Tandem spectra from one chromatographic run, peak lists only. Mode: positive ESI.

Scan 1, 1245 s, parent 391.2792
> 181.023:100
> 149.021:59
> 95.084:13
> 211.202:11
> 109.100:10
> 166.998:7
> 123.115:6
> 148.988:6
> 97.100:4
> 111.115:4
> 167.031:3
> 137.130:3

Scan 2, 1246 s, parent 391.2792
> 279.105:100
> 148.932:63
> 180.927:22
> 113.033:21
> 261.067:17
> 391.277:16
> 166.899:15
> 373.338:9
> 211.201:5
> 260.162:2

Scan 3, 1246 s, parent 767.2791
> 433.113:100
> 767.278:82
> 399.072:53
> 415.103:25
> 417.083:6
> 359.042:3

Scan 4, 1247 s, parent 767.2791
> 415.076:100
> 399.040:25
> 433.034:3

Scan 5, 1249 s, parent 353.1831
> 335.199:100
> 297.085:93
> 215.008:65
> 159.008:64
> 281.221:29
> 223.014:24
> 323.075:21
> 283.116:19
> 336.373:15
> 210.997:12
> 241.120:11
> 209.115:9
> 292.964:8
> 307.075:8
> 282.153:6
> 204.988:6
> 296.160:5
> 295.155:5

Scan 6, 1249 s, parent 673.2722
> 561.148:100
> 617.210:69
> 505.086:24
> 387.143:21
> 331.081:17
> 673.271:13
> 198.989:7

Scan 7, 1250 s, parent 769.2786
> 401.070:100
> 435.111:59
> 417.102:14
> 769.277:12
> 419.080:12
> 400.075:9
> 399.072:8
> 434.116:6
> 433.113:5
> 361.039:4
> 216.947:3
> 371.060:2

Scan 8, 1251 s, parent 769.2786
> 417.131:100
> 401.113:27
> 621.283:9
> 563.261:8
> 415.156:8
> 416.166:6
> 710.595:3
> 399.179:3
> 400.158:3
> 435.243:3
> 751.462:2

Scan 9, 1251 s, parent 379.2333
> 250.082:100
> 232.072:81
> 97.100:5
> 361.239:5
> 109.100:5
> 277.263:4
> 95.084:4
> 129.071:3
> 374.346:3
> 118.994:3
> 322.930:3
> 213.159:3
> 94.049:3
> 149.091:3

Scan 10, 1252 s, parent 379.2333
> 362.201:100
> 250.083:30
> 361.324:18
> 360.253:3

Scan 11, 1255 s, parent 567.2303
> 184.070:100
> 509.270:14
> 509.037:13
> 117.069:10
> 215.020:8
> 429.310:7
> 185.072:7
> 207.256:6
> 297.134:6
> 166.870:5
> 508.052:5
> 332.827:5
> 94.862:5
> 126.987:4

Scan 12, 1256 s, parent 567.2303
> 549.386:100
> 509.334:58
> 507.342:39
> 531.295:18
> 184.015:16
> 555.878:13
> 522.416:11
> 510.143:11
> 506.360:11
> 429.440:10
> 523.413:9
> 548.395:9
> 435.469:9
> 550.464:9
> 447.382:9
> 508.397:9
> 539.505:8
> 481.485:8

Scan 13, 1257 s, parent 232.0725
> 214.107:100
> 215.098:88
> 174.147:40
> 190.121:22
> 188.015:18
> 189.046:11
> 139.126:10
> 162.125:7
> 105.060:7
> 155.144:6
> 157.058:6
> 204.168:4

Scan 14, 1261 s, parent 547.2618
> 529.398:100
> 491.233:83
> 530.409:67
> 490.270:48
> 487.304:22
> 489.351:20
> 504.124:9
> 506.068:7
> 220.965:6
> 528.432:5
> 317.303:5
> 473.270:5
> 503.019:5
> 538.127:4
> 427.313:4
> 486.579:4
> 404.870:4
> 184.087:4

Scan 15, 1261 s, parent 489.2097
> 377.086:100
> 321.024:63
> 489.209:58
> 433.148:31
> 147.018:16
> 117.008:5
> 165.029:5
> 241.059:3
> 175.013:2
> 347.075:2

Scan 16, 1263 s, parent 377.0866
> 377.086:100
> 321.024:68
> 147.019:21
> 165.029:7
> 223.049:6
> 241.059:5
> 175.013:4
> 117.008:3
> 244.994:2
> 279.110:2

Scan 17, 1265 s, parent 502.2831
> 459.241:100
> 339.284:39
> 441.231:17
> 120.964:14
> 443.246:12
> 195.000:11
> 379.276:6
> 176.990:4
> 164.006:4
> 145.995:3
> 361.265:3

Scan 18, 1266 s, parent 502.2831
> 441.301:100
> 459.220:83
> 484.291:22
> 443.240:19
> 485.341:15
> 361.306:2

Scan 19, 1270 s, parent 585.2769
> 97.075:100
> 499.204:4
> 133.084:3
> 433.140:3
> 139.888:3
> 455.122:2
> 316.841:2
> 208.034:2
> 270.924:2
> 161.904:2

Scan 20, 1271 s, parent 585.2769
> 567.330:100
> 568.418:43
> 527.431:18
> 524.907:16
> 556.344:10
> 550.292:8
> 555.117:6
> 501.825:6
> 543.203:6
> 219.165:6
> 573.144:5
> 371.317:5
> 353.152:5
> 549.308:5
> 312.225:5
> 508.287:4
> 465.149:4
> 529.257:4

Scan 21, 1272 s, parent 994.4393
> 976.626:100
> 951.069:58
> 908.733:55
> 776.341:49
> 836.489:44
> 978.962:41
> 952.082:37
> 901.547:36
> 503.228:33
> 605.765:32
> 624.820:31
> 610.406:29
> 875.885:29
> 935.379:29
> 865.482:27
> 958.705:27
> 389.875:26
> 965.079:23

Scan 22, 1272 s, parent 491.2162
> 491.213:100
> 435.153:60
> 379.091:33
> 378.089:18
> 434.150:14
> 323.031:8
> 322.028:5
> 321.025:4
> 117.008:4
> 377.084:4
> 349.079:3
> 283.260:2
> 147.019:2
> 184.070:2
> 433.146:2
> 405.143:2
> 118.012:1
> 284.260:1

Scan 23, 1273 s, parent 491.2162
> 435.169:100
> 379.106:44
> 434.175:32
> 378.081:19
> 377.153:7
> 435.986:3
> 433.223:2

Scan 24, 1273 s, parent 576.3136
> 433.147:100
> 119.084:81
> 377.085:60
> 184.071:48
> 133.084:14
> 263.124:12
> 133.063:12
> 261.099:8
> 489.194:8
> 321.025:8
> 95.084:8
> 277.212:7
> 165.086:7
> 322.002:6
> 127.140:6
> 258.929:6
> 522.130:5
> 304.808:5

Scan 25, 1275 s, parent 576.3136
> 433.144:100
> 531.346:46
> 559.393:39
> 558.464:17
> 520.207:9
> 489.265:7
> 541.103:6
> 523.292:4
> 557.410:4
> 518.421:4
> 184.054:4
> 517.364:4
> 413.232:4
> 434.116:4
> 491.117:3
> 432.259:3
> 532.291:3
> 469.310:3

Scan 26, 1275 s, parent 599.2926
> 219.171:100
> 163.109:95
> 107.048:21
> 111.090:17
> 377.070:9
> 470.220:8
> 321.012:7
> 244.268:7
> 133.082:6
> 286.814:5
> 158.890:5
> 362.052:5
> 94.897:5
> 295.263:5
> 373.838:5

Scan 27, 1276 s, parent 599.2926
> 470.349:100
> 526.316:49
> 581.380:33
> 590.863:20
> 541.268:18
> 346.998:13
> 554.143:11
> 539.430:10
> 555.252:10
> 462.325:10
> 537.872:9
> 543.188:8
> 359.337:8
> 427.184:7
> 487.319:7
> 556.292:7
> 370.971:7
> 515.292:7

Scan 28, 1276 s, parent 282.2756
> 264.314:100
> 265.273:67
> 111.020:38
> 205.069:35
> 219.156:33
> 170.001:22
> 226.054:20
> 164.158:20
> 247.175:19
> 239.152:16
> 179.148:12
> 121.083:10
> 240.974:9
> 137.046:6

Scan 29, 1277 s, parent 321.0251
> 147.019:100
> 321.024:98
> 165.029:33
> 175.013:20
> 241.059:14
> 223.048:7
> 254.978:5
> 143.084:3
> 239.043:3
> 135.019:2
> 119.024:2

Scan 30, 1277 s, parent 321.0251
> 147.031:100
> 241.045:57
> 254.985:22
> 223.107:17
> 239.104:10
> 174.997:9
> 164.973:8
> 210.966:4
> 143.028:3
> 303.094:3

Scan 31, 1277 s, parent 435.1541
> 435.153:100
> 98.983:43
> 246.998:28
> 379.091:24
> 147.115:22
> 244.994:22
> 224.975:20
> 245.997:17
> 323.029:15
> 148.118:14
> 149.121:9
> 322.027:7
> 378.089:7
> 225.053:4
> 223.048:4
> 224.052:3
> 210.946:3
> 151.013:3

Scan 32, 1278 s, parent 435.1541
> 379.069:100
> 322.930:36
> 435.152:36
> 378.065:29
> 337.179:27
> 228.942:12
> 320.895:10
> 324.896:10
> 322.298:9
> 417.153:8
> 335.152:7
> 281.155:5
> 279.042:5
> 280.073:4
> 377.081:4
> 210.939:3
> 213.025:3
> 273.226:2

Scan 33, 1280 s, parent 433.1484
> 433.148:100
> 377.086:32
> 244.994:20
> 321.024:19
> 147.115:8
> 117.008:7
> 147.018:4
> 279.111:4
> 223.048:3
> 98.983:3
> 215.140:3
> 271.202:2
> 189.161:2
> 347.075:2
> 159.078:1
> 165.029:1
> 163.013:1
> 226.985:1

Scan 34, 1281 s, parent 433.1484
> 377.044:100
> 335.115:21
> 320.965:10
> 279.060:7
> 271.183:2
> 215.118:2
> 244.982:2

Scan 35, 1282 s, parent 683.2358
> 194.983:100
> 665.410:6
> 627.242:6
> 545.548:5
> 666.498:3
> 563.636:3
> 511.292:2
> 623.214:2

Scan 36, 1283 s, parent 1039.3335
> 495.068:100
> 513.078:51
> 927.208:30
> 479.037:7

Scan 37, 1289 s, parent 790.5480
> 605.524:100
> 773.659:11
> 606.133:9
> 591.458:8
> 772.602:6
> 649.803:5
> 705.232:4
> 383.231:4
> 552.243:3
> 701.344:3
> 752.360:2
> 692.669:2
> 530.473:2
> 474.199:2
> 734.338:2

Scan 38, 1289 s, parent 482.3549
> 104.106:100
> 482.352:35
> 184.070:25
> 124.998:6
> 240.096:4
> 181.023:3
> 105.109:3

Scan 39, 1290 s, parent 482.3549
> 465.393:100
> 104.056:63
> 464.440:7
> 240.013:5
> 180.995:3
> 241.076:3
> 463.415:3
> 423.303:3
> 183.975:2
> 283.231:2

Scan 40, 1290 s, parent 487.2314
> 281.047:100
> 235.053:50
> 431.240:10
> 217.136:5

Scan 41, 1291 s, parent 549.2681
> 184.070:100
> 462.259:27
> 104.105:26
> 461.256:18
> 185.074:15
> 207.995:14
> 549.273:11
> 342.302:6
> 444.252:5
> 341.300:5
> 531.358:4
> 434.467:3
> 100.891:3
> 291.203:3
> 238.893:3
> 111.138:3

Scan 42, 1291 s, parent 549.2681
> 531.457:100
> 530.442:41
> 444.331:29
> 462.356:23
> 184.006:20
> 532.346:17
> 443.308:17
> 461.337:11
> 503.462:9
> 208.081:8
> 429.276:8
> 491.194:7
> 493.250:7
> 489.124:6
> 541.143:6
> 366.367:5
> 513.287:5
> 355.075:5

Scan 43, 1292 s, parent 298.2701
> 88.044:100
> 280.255:22
> 211.230:12
> 281.258:11
> 220.143:8
> 123.130:6
> 263.185:5
> 165.037:3
> 268.175:3
> 219.112:3
> 253.233:2
> 223.986:2

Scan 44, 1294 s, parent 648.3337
> 184.043:100
> 630.530:99
> 631.538:95
> 160.157:81
> 592.261:33
> 552.240:26
> 505.522:25
> 502.393:24
> 589.416:23
> 558.384:18
> 591.351:17
> 590.311:15
> 588.357:15
> 585.272:13
> 142.087:13
> 613.570:13
> 447.427:12
> 490.725:11

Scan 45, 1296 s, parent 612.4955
> 133.084:100
> 177.109:29
> 357.063:19
> 355.065:10
> 117.089:9
> 97.100:8
> 111.115:6
> 255.228:6
> 221.081:6
> 356.065:5
> 269.244:5
> 612.503:4
> 285.005:4
> 149.042:3
> 313.307:3
> 371.223:3
> 301.054:3
> 221.137:3

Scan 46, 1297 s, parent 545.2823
> 487.230:100
> 283.259:61
> 187.130:41
> 235.106:41
> 281.066:36
> 486.260:23
> 485.256:19
> 284.261:17
> 104.105:13
> 353.184:12
> 146.979:12
> 217.095:9
> 215.124:8
> 217.127:5
> 285.268:4
> 222.886:4
> 97.039:4
> 470.005:4

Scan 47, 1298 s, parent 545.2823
> 487.257:100
> 283.175:10
> 486.583:10
> 527.299:7
> 485.248:7
> 284.314:5
> 528.186:4
> 187.121:4
> 353.206:3
> 489.256:3
> 501.929:2

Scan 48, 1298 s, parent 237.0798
> 195.033:100
> 116.966:70
> 134.977:9
> 237.080:8
> 219.207:5
> 152.987:2

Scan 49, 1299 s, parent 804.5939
> 133.084:100
> 184.071:69
> 117.089:19
> 177.110:10
> 102.852:6
> 124.999:6
> 336.839:6
> 141.125:6
> 642.587:5
> 250.994:5
> 678.330:5
> 248.916:5
> 90.983:5

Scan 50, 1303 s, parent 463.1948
> 257.030:100
> 463.194:64
> 193.059:42
> 163.050:16
> 179.044:10
> 177.065:9
> 211.070:8
> 161.034:7
> 197.054:4
> 243.015:4
> 165.065:3
> 431.169:3
> 181.060:2

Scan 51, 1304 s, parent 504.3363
> 445.262:100
> 104.106:39
> 504.335:11

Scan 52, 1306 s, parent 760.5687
> 184.070:100
> 133.084:38
> 177.109:10
> 117.089:5
> 124.998:2
> 131.068:2
> 97.100:2

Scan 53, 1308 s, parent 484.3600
> 104.106:100
> 484.359:98
> 105.109:34
> 184.070:13
> 106.109:6
> 185.074:5
> 186.075:4
> 124.998:2

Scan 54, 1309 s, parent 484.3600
> 104.113:100
> 105.101:43
> 467.331:25
> 466.394:13
> 426.345:7
> 106.039:6
> 424.403:5
> 465.543:4
> 475.800:4
> 406.451:3
> 184.054:3
> 442.872:2
> 425.350:2

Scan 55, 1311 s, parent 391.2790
> 279.076:100
> 148.977:72
> 113.147:27
> 166.958:20
> 261.182:19
> 373.253:13
> 331.108:4
> 333.138:2

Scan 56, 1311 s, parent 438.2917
> 266.280:100
> 284.291:42
> 420.282:20
> 438.291:19
> 364.256:12
> 155.008:3

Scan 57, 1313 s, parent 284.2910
> 266.223:100
> 267.210:65
> 239.086:31
> 225.070:26
> 212.249:23
> 172.107:14
> 252.095:13
> 240.091:10
> 249.273:10
> 229.103:9
> 224.159:8
> 226.176:8
> 211.235:6
> 177.212:6
> 199.968:6
> 171.095:6
> 220.100:5
> 241.893:5

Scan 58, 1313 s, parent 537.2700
> 193.098:100
> 105.032:15
> 295.144:14
> 117.068:11
> 217.098:7
> 115.053:6
> 167.083:6
> 219.113:5
> 91.053:5
> 191.083:4
> 184.071:3
> 300.058:2
> 299.057:2
> 205.098:2
> 149.043:2

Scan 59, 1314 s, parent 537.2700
> 399.186:100
> 295.108:46
> 520.152:38
> 519.245:21
> 313.124:19
> 297.077:19
> 193.110:17
> 417.196:16
> 321.221:13
> 504.089:10
> 167.003:8
> 365.276:8
> 309.166:5
> 281.040:4
> 222.994:4
> 219.059:4
> 311.150:4
> 217.138:3

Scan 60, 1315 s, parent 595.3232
> 586.547:100
> 577.508:60
> 578.421:55
> 537.393:39
> 576.827:36
> 585.881:33
> 491.260:29
> 519.474:23
> 480.906:23
> 296.241:22
> 535.321:21
> 457.421:20
> 511.253:20
> 184.030:20
> 540.127:20
> 553.810:20
> 509.368:19
> 510.252:18

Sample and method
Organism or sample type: Homo sapiens
Acquired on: LTQ Orbitrap Velos
Preparation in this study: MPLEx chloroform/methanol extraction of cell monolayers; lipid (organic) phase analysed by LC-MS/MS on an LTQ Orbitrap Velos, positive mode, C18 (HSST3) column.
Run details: treatment: pandemic H1N1 influenza virus (Cal04); strain: Calu-3; time: 48 h; method: lipidomics LC-MS/MS, positive mode, C18 column, LTQ Orbitrap Velos; extract: MPLEx chloroform/methanol, organic phase (lipids); material: cultured lung cells, lipid extract
Study: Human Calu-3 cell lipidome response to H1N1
